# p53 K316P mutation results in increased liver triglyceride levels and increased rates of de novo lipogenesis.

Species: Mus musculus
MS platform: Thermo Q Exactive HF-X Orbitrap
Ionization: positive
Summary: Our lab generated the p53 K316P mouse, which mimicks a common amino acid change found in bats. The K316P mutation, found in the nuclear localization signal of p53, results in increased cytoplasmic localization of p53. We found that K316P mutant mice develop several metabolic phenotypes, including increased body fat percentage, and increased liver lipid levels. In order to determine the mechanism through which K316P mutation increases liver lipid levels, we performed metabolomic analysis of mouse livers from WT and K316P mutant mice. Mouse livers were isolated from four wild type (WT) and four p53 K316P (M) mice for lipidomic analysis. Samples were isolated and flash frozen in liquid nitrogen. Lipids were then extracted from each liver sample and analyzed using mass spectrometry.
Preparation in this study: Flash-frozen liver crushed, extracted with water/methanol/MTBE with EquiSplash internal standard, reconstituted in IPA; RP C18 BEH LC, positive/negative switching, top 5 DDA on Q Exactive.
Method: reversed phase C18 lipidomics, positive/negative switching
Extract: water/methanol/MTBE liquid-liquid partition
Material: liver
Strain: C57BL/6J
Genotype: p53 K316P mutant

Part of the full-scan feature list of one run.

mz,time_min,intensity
1139.0338,15.51,1.1e6
967.8102,15.51,1.1e6
924.7480,15.51,1.0e6
944.7744,15.51,9.8e5
972.8964,15.53,2.1e7
563.5406,15.53,1.2e7
621.5826,15.53,8.7e6
619.6027,15.53,7.2e6
916.8747,15.53,4.6e6
675.6297,15.53,3.2e6
847.8137,15.53,3.2e6
977.8474,15.53,2.2e6
899.8427,15.53,1.5e6
941.7944,15.53,1.2e6
1209.0762,15.53,1.0e6
681.5831,15.53,9.2e5
979.8590,15.53,8.7e5
904.6934,15.53,8.5e5
864.8399,15.55,1.6e7
869.7938,15.55,8.9e6
894.8489,15.55,8.3e6
890.8574,15.55,7.7e6
617.5877,15.55,7.4e6
895.8100,15.55,4.2e6
589.5562,15.55,4.0e6
812.6119,15.55,1.2e6
1114.0146,15.55,1.2e6
918.7565,15.55,9.6e5
1010.9104,15.57,1.7e7
593.5865,15.57,1.2e7
838.8239,15.57,7.5e6
843.7790,15.57,5.1e6
240.2324,15.57,4.2e6
537.5238,15.57,3.7e6
999.9151,15.57,3.1e6
760.5845,15.57,2.9e6
884.8440,15.57,1.9e6
784.5844,15.57,1.8e6
1015.8654,15.57,1.7e6
846.8250,15.57,1.5e6
933.7900,15.57,1.2e6
929.7550,15.57,9.8e5
917.7002,15.57,8.8e5
684.6139,15.60,1.1e6
1454.0101,15.60,6.7e5
1012.9267,15.62,2.0e7
1017.8821,15.62,1.7e6
968.9054,15.62,1.7e6
711.6307,15.62,1.5e6
995.9145,15.62,9.3e5
630.6192,15.62,7.8e5
786.6014,15.64,4.4e6
713.6462,15.64,2.6e6
715.6607,15.64,2.0e6
1097.0172,15.64,1.5e6
951.8746,15.64,1.4e6
742.6835,15.64,1.3e6
1089.0173,15.64,1.3e6
1186.8482,15.64,1.2e6
269.2267,15.64,8.7e5
1116.0349,15.64,8.0e5
1702.2594,15.64,7.9e5
429.3195,15.64,7.4e5
809.5880,15.64,7.0e5
1024.9275,15.66,1.2e6
766.5366,15.66,6.4e5
1124.8254,15.66,6.1e5
965.8519,15.69,2.2e7
1127.0633,15.69,1.1e7
991.8674,15.69,1.1e7
981.8252,15.69,7.2e6
1044.9907,15.69,7.0e6
1030.9751,15.69,6.2e6
1007.8404,15.69,3.9e6
1071.0059,15.69,3.2e6
942.8903,15.69,2.9e6
925.8619,15.69,2.3e6
1110.0346,15.69,1.3e6
892.8299,15.69,1.3e6
669.6181,15.69,1.2e6
641.5878,15.69,1.1e6
1503.2549,15.69,1.1e6
535.4729,15.69,1.0e6
814.6275,15.69,6.7e5
689.6435,15.71,2.1e7
955.8087,15.71,9.3e6
1018.9743,15.71,9.1e6
1004.9577,15.71,8.0e6
740.6769,15.71,7.9e6
758.5699,15.71,5.1e6
1056.9900,15.71,3.1e6
365.1059,15.71,2.9e6
1477.2393,15.71,1.5e6
969.9005,15.71,1.5e6
1840.5219,15.71,1.4e6
977.9294,15.71,1.2e6
994.9205,15.71,1.2e6
712.6458,15.71,1.1e6
750.5593,15.71,1.0e6
1061.0214,15.71,8.1e5
710.6303,15.71,7.3e5
1080.8004,15.71,6.9e5
835.6055,15.71,6.9e5
564.6087,15.71,6.8e5
1167.0616,15.71,6.7e5
913.8201,15.73,5.6e6
810.6010,15.73,4.0e6
496.4447,15.73,3.3e6
1453.2400,15.73,3.2e6
1427.2247,15.73,1.8e6
579.5736,15.73,1.7e6
992.9577,15.73,1.7e6
978.9419,15.73,1.5e6
761.5867,15.73,1.1e6
1164.0155,15.73,8.4e5
1796.4862,15.73,8.3e5
241.2358,15.73,7.2e5
765.5781,15.73,7.1e5
1211.0875,15.73,7.1e5
1780.2199,15.73,6.4e5
1159.0587,15.76,5.1e6
1133.0437,15.76,4.8e6
1479.2704,15.76,4.1e6
1142.0486,15.76,8.7e5
1426.2155,15.76,8.5e5
619.5287,15.76,5.6e5
662.7184,15.78,3.0e6
806.5704,15.78,2.6e6
561.5617,15.78,2.5e6
1086.7961,15.78,2.0e6
296.2951,15.78,1.8e6
1185.0743,15.78,1.8e6
1107.0280,15.78,1.6e6
1505.2699,15.78,1.3e6
785.5884,15.78,7.7e5
815.7013,15.78,7.5e5
538.4921,15.78,7.5e5
834.8289,15.80,2.8e6
860.8445,15.80,2.5e6
1211.1649,15.80,1.4e6
1439.2254,15.80,1.4e6
1026.9426,15.80,1.1e6
865.8047,15.80,9.2e5
839.7879,15.80,8.5e5
886.8618,15.80,7.2e5
399.3586,15.80,6.9e5
548.4763,15.80,5.6e5
645.6193,15.82,5.2e6
1038.9415,15.82,3.3e6
535.5461,15.82,2.7e6
673.6499,15.82,1.3e6
970.9253,15.82,8.1e5
563.5769,15.82,7.4e5
1465.2410,15.82,6.9e5
935.8057,15.82,6.3e5
974.9127,15.85,1.3e7
675.6299,15.85,5.4e6
918.8896,15.85,3.6e6
944.9098,15.85,2.7e6
671.6349,15.85,1.9e6
808.8123,15.85,1.7e6
923.8417,15.85,1.1e6
682.5990,15.85,9.0e5
1064.9542,15.85,8.8e5
711.6327,15.85,5.3e5
948.8967,15.87,1.4e7
619.6035,15.87,1.3e7
1000.9285,15.87,5.9e6
649.6140,15.87,3.8e6
647.6341,15.87,3.7e6
1185.1492,15.87,1.5e6
703.6619,15.87,1.4e6
979.8652,15.87,1.4e6
1090.9568,15.87,1.3e6
981.8737,15.87,6.7e5
813.6872,15.87,6.2e5
829.7273,15.87,6.0e5
1006.8828,15.87,5.4e5
892.8721,15.90,5.9e6
922.8797,15.90,5.6e6
897.8267,15.90,3.0e6
677.6436,15.90,2.2e6
701.6459,15.90,1.9e6
339.3455,15.90,1.5e6
848.8429,15.90,1.4e6
617.5879,15.90,1.1e6
575.5736,15.90,7.4e5
912.8776,15.90,6.5e5
1433.2545,15.90,6.3e5
663.3371,15.90,6.2e5
734.5700,15.90,6.0e5
1454.0093,15.90,5.0e5
593.5879,15.92,1.8e7
565.5561,15.92,5.6e6
621.6178,15.92,4.3e6
866.8564,15.92,3.6e6
871.8111,15.92,1.9e6
1407.2401,15.92,1.2e6
549.5614,15.92,1.1e6
1357.2226,15.92,9.8e5
1237.1801,15.92,9.8e5
822.8264,15.92,7.0e5
1085.0226,15.92,5.3e5
832.6363,15.92,4.7e5
240.2324,15.94,3.8e6
1383.2357,15.94,1.5e6
1091.0334,15.94,1.5e6
1117.0483,15.94,9.8e5
902.7311,15.94,9.0e5
1040.9578,15.96,2.9e6
715.6609,15.96,2.7e6
791.7493,15.96,1.7e6
1877.0326,15.96,1.2e6
792.7084,15.96,6.1e5
818.7248,15.96,5.2e5
924.7486,15.96,4.8e5
1193.1135,15.99,1.5e6
1877.5333,15.99,1.1e6
996.9371,15.99,7.9e5
1835.4963,15.99,7.3e5
1833.9971,15.99,6.8e5
341.3975,15.99,5.6e5
1014.9436,16.01,1.5e7
993.8833,16.01,5.8e6
1455.2548,16.01,2.3e6
1009.8569,16.01,2.0e6
1059.0065,16.01,1.7e6
1066.9710,16.01,1.5e6
1019.8985,16.01,1.2e6
1187.0861,16.01,8.0e5
439.3787,16.01,8.0e5
1533.3018,16.01,7.3e5
1531.2863,16.01,6.3e5
948.7207,16.01,5.4e5
921.8678,16.01,4.2e5
967.8672,16.04,8.5e6
1047.0056,16.04,2.8e6
1032.9882,16.04,2.7e6
717.6754,16.04,2.1e6
1073.0218,16.04,2.1e6
1507.2854,16.04,1.2e6
1429.2389,16.04,9.7e5
929.7571,16.04,7.9e5
751.5639,16.04,5.0e5
493.4258,16.04,4.5e5
663.6292,16.06,2.0e7
983.8397,16.06,2.6e6
1161.0744,16.06,1.1e6
936.8962,16.08,1.5e7
1482.2751,16.08,1.9e6
941.8503,16.08,1.4e6
1441.2402,16.08,1.1e6
1165.0821,16.08,1.1e6
371.3272,16.08,1.0e6
943.8525,16.08,8.3e5
1093.9900,16.08,7.9e5
607.6031,16.08,7.1e5
1213.1042,16.08,6.0e5
919.8530,16.08,5.1e5
1178.1004,16.11,6.4e6
1216.0550,16.11,2.5e6
1200.0810,16.11,2.3e6
310.3106,16.11,6.2e5
1281.0748,16.13,2.1e6
1319.0928,16.13,1.2e6
1054.9744,16.13,9.1e5
888.8767,16.13,7.8e5
1547.3406,16.13,5.6e5
1684.2487,16.13,5.5e5
892.8314,16.13,4.5e5
1293.0760,16.15,1.7e6
1529.4507,16.15,1.7e6
1028.9596,16.15,1.4e6
862.8592,16.15,1.2e6
1457.2640,16.15,9.2e5
868.8525,16.15,8.2e5
589.5925,16.15,6.0e5
780.7085,16.15,4.6e5
673.6500,16.17,2.9e6
946.9224,16.17,2.3e6
1359.2371,16.17,1.0e6
1080.9907,16.17,9.7e5
563.5764,16.17,8.2e5
972.9375,16.17,8.0e5
645.6189,16.17,7.0e5
1002.9436,16.20,3.8e6
619.6027,16.20,2.7e6
703.6606,16.20,1.7e6
1092.9776,16.20,1.6e6
1075.9438,16.20,1.1e6
564.6085,16.20,5.6e5
983.8864,16.20,5.1e5
563.5399,16.20,4.4e5
647.6343,16.22,6.6e6
976.9272,16.22,6.0e6
793.6855,16.22,4.9e6
1071.9092,16.22,4.5e6
1137.0325,16.22,3.8e6
1385.2520,16.22,1.6e6
537.4469,16.22,1.3e6
1087.8811,16.22,1.0e6
836.8429,16.22,9.0e5
1411.2709,16.22,8.9e5
1913.5447,16.22,8.8e5
591.5715,16.22,5.4e5
1437.2786,16.22,5.3e5
1049.9275,16.25,2.0e7
1066.9539,16.25,1.9e7
1151.0481,16.25,4.7e6
950.9117,16.25,2.8e6
920.9027,16.25,2.7e6
925.8576,16.25,1.0e6
678.6465,16.25,9.3e5
1119.0044,16.25,9.3e5
1107.0059,16.25,5.3e5
621.6188,16.27,6.8e6
1271.0893,16.27,9.2e5
1090.9541,16.27,8.6e5
1064.9387,16.27,6.3e5
922.7349,16.27,4.9e5
409.3316,16.27,4.3e5
765.5272,16.27,4.3e5
1535.3159,16.27,3.8e5
593.5869,16.29,2.2e6
649.6470,16.29,1.5e6
894.8890,16.29,1.4e6
1245.0747,16.29,1.1e6
1595.4973,16.29,9.8e5
1870.5060,16.29,8.6e5
743.6904,16.29,6.9e5
1218.8482,16.29,4.0e5
1871.0017,16.32,8.5e5
771.7226,16.32,5.6e5
713.6494,16.32,5.2e5
1204.8584,16.32,4.6e5
455.3880,16.32,4.1e5
1042.9752,16.34,4.3e6
1068.9944,16.34,3.3e6
1191.1005,16.34,1.3e6
1016.9594,16.36,8.9e6
1095.0067,16.36,5.2e6
1569.4807,16.36,2.5e6
769.7111,16.36,1.3e6
1484.2893,16.36,1.0e6
537.5373,16.36,9.1e5
1021.9121,16.36,9.1e5
1145.0205,16.36,7.1e5
798.7431,16.36,6.8e5
745.7074,16.36,5.4e5
717.6766,16.39,3.1e6
1510.3064,16.39,7.2e5
321.3155,16.39,5.0e5
990.9434,16.41,1.3e7
691.6601,16.41,3.3e6
1261.1736,16.41,2.8e6
1277.1663,16.41,1.6e6
995.8977,16.41,1.1e6
1226.1320,16.41,9.9e5
327.2532,16.41,4.9e5
964.9276,16.44,5.5e6
1121.0219,16.44,1.9e6
1171.0378,16.44,1.3e6
311.1265,16.44,8.0e5
969.8756,16.44,7.5e5
1321.1063,16.44,7.3e5
1950.5496,16.44,6.6e5
497.4492,16.44,5.2e5
283.2634,16.44,5.0e5
522.4606,16.44,4.1e5
1283.0906,16.46,2.1e6
561.4880,16.46,3.9e5
1295.0912,16.49,1.7e6
1387.2683,16.49,6.9e5
1168.8513,16.49,6.0e5
304.3000,16.49,5.6e5
1083.0065,16.51,2.3e6
764.5738,16.51,1.4e6
1030.9752,16.51,1.4e6
783.7252,16.51,7.2e5
1413.2870,16.51,6.4e5
972.8940,16.51,5.6e5
1457.3586,16.51,5.5e5
832.6367,16.51,4.9e5
1786.6126,16.51,4.8e5
983.8851,16.51,4.1e5
591.4976,16.51,4.0e5
1246.1619,16.53,2.2e7
1284.1160,16.53,7.6e6
1268.1407,16.53,7.3e6
338.3419,16.53,6.1e6
1056.9906,16.53,1.9e6
1803.6432,16.53,1.5e6
1909.0112,16.53,1.3e6
1299.1209,16.53,1.2e6
1090.0083,16.53,1.0e6
953.8863,16.53,8.5e5
766.6919,16.53,8.0e5
886.6171,16.53,7.9e5
1164.0832,16.53,7.8e5
749.6959,16.53,7.5e5
